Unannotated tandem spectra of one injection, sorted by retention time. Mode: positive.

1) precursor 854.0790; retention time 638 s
(795.6279,103)|(851.5590,103)|(854.0677,897)|(854.0801,1000)

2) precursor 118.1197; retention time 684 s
(56.0526,44)|(58.0675,44)|(59.0785,89)|(72.0845,89)|(74.0336,44)|(75.0987,44)|(76.0740,44)|(86.0946,271)|(101.1178,89)|(101.1235,138)|(118.1212,1000)

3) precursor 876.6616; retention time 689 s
(789.5764,166)|(818.5856,166)|(818.5978,545)|(818.6058,438)|(818.6301,219)|(876.6509,775)|(876.6592,1000)|(876.6676,722)

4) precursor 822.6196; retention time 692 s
(125.0045,57)|(184.0782,57)|(764.6228,114)|(822.6096,1000)|(822.6258,903)

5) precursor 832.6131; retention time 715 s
(774.5668,220)|(774.5786,629)|(774.5944,721)|(774.6061,1000)|(774.6140,436)|(774.6297,252)|(832.6046,371)|(832.6168,686)

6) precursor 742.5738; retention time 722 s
(336.2432,42)|(341.3064,42)|(469.3531,42)|(500.8569,42)|(561.5073,42)|(601.5560,42)|(611.0571,42)|(630.2328,42)|(636.8902,42)|(654.9879,42)|(655.7582,42)|(725.5459,89)|(742.5687,924)|(742.5803,1000)

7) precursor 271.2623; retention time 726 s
(82.0261,44)|(83.0787,44)|(161.1382,44)|(169.9707,44)|(170.0978,44)|(171.0814,44)|(187.1445,44)|(237.2226,89)|(271.2597,680)|(271.2643,1000)

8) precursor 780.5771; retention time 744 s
(59.0622,84)|(661.1100,42)|(666.6215,42)|(672.6909,42)|(672.8998,42)|(780.5748,481)|(780.5826,1000)

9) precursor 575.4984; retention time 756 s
(59.0612,41)|(59.0710,81)|(513.8037,81)|(575.4956,1000)|(575.5024,756)

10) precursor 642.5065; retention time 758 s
(88.1161,40)|(581.0201,40)|(581.1938,40)|(582.2094,84)|(583.0210,40)|(590.4029,40)|(598.9026,40)|(607.3204,40)|(615.4848,40)|(625.3845,40)|(625.5188,80)|(642.5095,1000)

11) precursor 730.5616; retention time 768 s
(71.0934,44)|(337.2808,44)|(452.9464,44)|(461.2837,44)|(462.2977,44)|(463.8636,44)|(559.2409,44)|(580.9518,44)|(589.5413,44)|(730.5533,500)|(730.5610,1000)|(730.5686,734)

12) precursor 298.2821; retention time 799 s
(111.1167,93)|(214.1033,93)|(214.1219,93)|(248.2384,285)|(248.2451,285)|(256.9576,93)|(266.2397,93)|(266.2489,238)|(266.2581,192)|(298.2865,1000)

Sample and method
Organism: Homo sapiens
Preparation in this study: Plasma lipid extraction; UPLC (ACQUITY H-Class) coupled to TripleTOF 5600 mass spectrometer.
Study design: Plasma lipidomics of women with cervical intraepithelial neoplasia grades 1 and 2/3, cervical cancer, and healthy controls. The study asks how plasma lipids change along progression from normal to precancer to cancer.
Sample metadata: clinical group: healthy control; material: plasma
Dataset: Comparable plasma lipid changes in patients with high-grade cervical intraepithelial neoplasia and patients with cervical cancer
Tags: Cervical cancer, Lipid metabolism
